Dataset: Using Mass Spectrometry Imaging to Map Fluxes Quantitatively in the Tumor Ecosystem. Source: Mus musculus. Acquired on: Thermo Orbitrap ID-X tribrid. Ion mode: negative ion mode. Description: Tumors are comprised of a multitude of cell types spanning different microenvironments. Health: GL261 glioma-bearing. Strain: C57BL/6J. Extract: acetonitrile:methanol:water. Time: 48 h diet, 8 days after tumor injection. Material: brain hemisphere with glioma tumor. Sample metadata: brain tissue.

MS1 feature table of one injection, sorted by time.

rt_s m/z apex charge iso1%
722 103.039 2.3e4 - -
722 350.914 9.9e3 - -
722 173.494 5.3e3 - -
722 666.856 1.8e3 - -
724 179.056 2.1e3 - -
724 87.045 1.9e3 - -
725 83.025 5.7e3 - -
727 102.056 3.5e3 - -
727 80.965 3.4e3 - -
729 86.975 1.6e4 - -
729 176.961 7.8e3 - -
729 90.971 6.9e3 - -
729 154.947 4.5e3 - -
729 90.028 3.8e3 - -
729 142.051 2.4e3 - -
729 528.888 2.0e3 - -
731 128.035 1.3e4 - -
731 98.025 4.6e3 - -
731 75.962 4.1e3 - -
731 91.040 3.7e3 - -
731 93.009 2.5e3 - -
731 677.848 1.6e3 - -
731 113.036 1.5e3 - -
731 586.822 1.4e3 - -
735 91.021 3.0e4 - -
735 94.980 2.8e4 - -
737 130.087 3.7e3 - -
737 93.000 3.3e3 - -
737 97.041 2.3e3 - -
737 559.856 1.8e3 - -
739 116.928 2.7e4 - -
739 133.014 7.6e3 - -
739 157.123 5.8e3 - -
739 98.025 5.5e3 - -
739 158.950 5.0e3 - -
739 172.958 3.6e3 - -
739 115.040 2.2e3 - -
739 77.970 2.1e3 - -
741 83.025 6.6e3 - -
741 75.009 3.8e3 - -
741 124.040 2.5e3 - -
743 94.980 1.9e4 - -
743 95.980 7.7e3 - -
743 179.056 2.0e3 - -
743 564.839 1.7e3 - -
743 111.020 1.6e3 - -
745 94.992 6.1e3 - -
745 93.019 5.8e3 - -
745 148.040 3.7e3 - -
745 121.029 3.3e3 - -
745 96.970 3.3e3 - -
745 117.019 2.1e3 - -
747 144.975 5.3e3 - -
747 91.040 4.4e3 - -
749 88.040 7.6e3 - -
749 102.056 3.5e3 - -
751 176.961 7.1e3 - -
751 98.025 4.9e3 - -
751 99.020 4.3e3 - -
751 121.041 3.6e3 - -
751 96.960 2.8e3 - -
751 100.040 2.3e3 - -
751 95.025 1.4e3 - -
753 374.879 7.7e3 - -
753 87.009 5.7e3 - -
753 173.495 5.2e3 - -
753 162.982 2.6e3 - -
753 396.860 2.5e3 - -
753 608.884 2.4e3 - -
753 312.913 2.1e3 - -
753 632.779 1.6e3 - -
753 114.056 1.6e3 - -
753 122.025 1.3e3 - -
755 91.021 3.0e4 - -
755 134.047 5.1e3 - -
755 116.035 2.3e3 - -
755 216.922 1.6e3 - -
757 116.928 3.1e4 - -
757 194.906 2.0e4 - -
757 99.926 8.0e3 - -
757 90.971 6.4e3 - -
757 125.900 4.1e3 - -
757 121.041 3.8e3 - -
757 117.929 3.0e3 - -
757 195.906 2.5e3 - -
757 87.045 1.6e3 - -
759 105.936 9.5e3 - -
759 133.014 6.6e3 - -
759 256.906 6.3e3 - -
759 83.025 6.2e3 - -
759 212.913 4.5e3 - -
759 158.950 4.5e3 - -
759 75.009 3.3e3 - -
759 74.991 2.6e3 - -
759 93.009 2.3e3 - -
759 86.025 1.9e3 - -
759 155.002 1.5e3 - -
761 216.925 1.9e4 - -
761 234.936 1.5e4 - -
761 176.961 7.4e3 - -
